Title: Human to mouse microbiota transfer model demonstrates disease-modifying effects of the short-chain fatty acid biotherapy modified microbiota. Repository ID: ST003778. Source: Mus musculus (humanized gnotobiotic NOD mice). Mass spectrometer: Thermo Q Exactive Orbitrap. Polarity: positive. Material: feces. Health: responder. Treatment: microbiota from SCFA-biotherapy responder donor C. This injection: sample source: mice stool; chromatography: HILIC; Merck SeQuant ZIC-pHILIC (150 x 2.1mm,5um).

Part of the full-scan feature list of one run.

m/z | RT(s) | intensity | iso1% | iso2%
246.1090 | 997 | 2.2e6 | - | -
276.1546 | 997 | 2.1e6 | - | -
466.2152 | 997 | 1.8e6 | - | -
174.1130 | 997 | 1.0e6 | - | -
523.2064 | 999 | 1.1e6 | - | -
393.2140 | 1001 | 3.4e6 | 22 | -
321.1294 | 1002 | 1.2e6 | - | -
258.1204 | 1002 | 1.1e6 | - | -
176.8758 | 1003 | 4.5e6 | - | -
367.2059 | 1003 | 2.2e6 | 22 | -
372.1146 | 1003 | 1.2e6 | - | -
160.9018 | 1004 | 3.1e6 | - | -
344.1808 | 1004 | 1.2e6 | 27 | -
717.4674 | 1005 | 1.4e6 | - | -
178.8739 | 1005 | 1.2e6 | - | -
522.2039 | 1006 | 4.1e6 | - | -
132.1022 | 1006 | 1.6e6 | - | -
633.2739 | 1006 | 1.1e6 | 37 | -
310.1769 | 1010 | 1.8e6 | 17 | -
257.0904 | 1010 | 1.5e6 | - | -
222.1091 | 1010 | 1.4e6 | - | -
543.1334 | 1012 | 2.5e6 | - | -
337.1726 | 1012 | 2.3e6 | 35 | -
247.1047 | 1012 | 1.9e6 | - | -
364.1010 | 1012 | 1.6e6 | 16 | -
285.0964 | 1012 | 1.5e6 | - | -
372.1920 | 1012 | 1.5e6 | 29 | -
258.1452 | 1013 | 1.4e6 | - | -
584.1594 | 1015 | 3.0e6 | - | -
563.2302 | 1015 | 1.2e6 | - | -
243.1456 | 1015 | 1.1e6 | - | -
232.1411 | 1015 | 1.7e6 | - | -
289.0675 | 1015 | 1.7e6 | - | -
160.1337 | 1016 | 1.1e6 | - | -
186.6184 | 1017 | 2.3e6 | - | -
191.1396 | 1017 | 2.0e6 | - | -
205.1189 | 1017 | 1.7e6 | - | -
366.1395 | 1017 | 1.2e6 | - | -
227.1143 | 1018 | 2.5e6 | - | -
437.2403 | 1018 | 2.4e6 | - | -
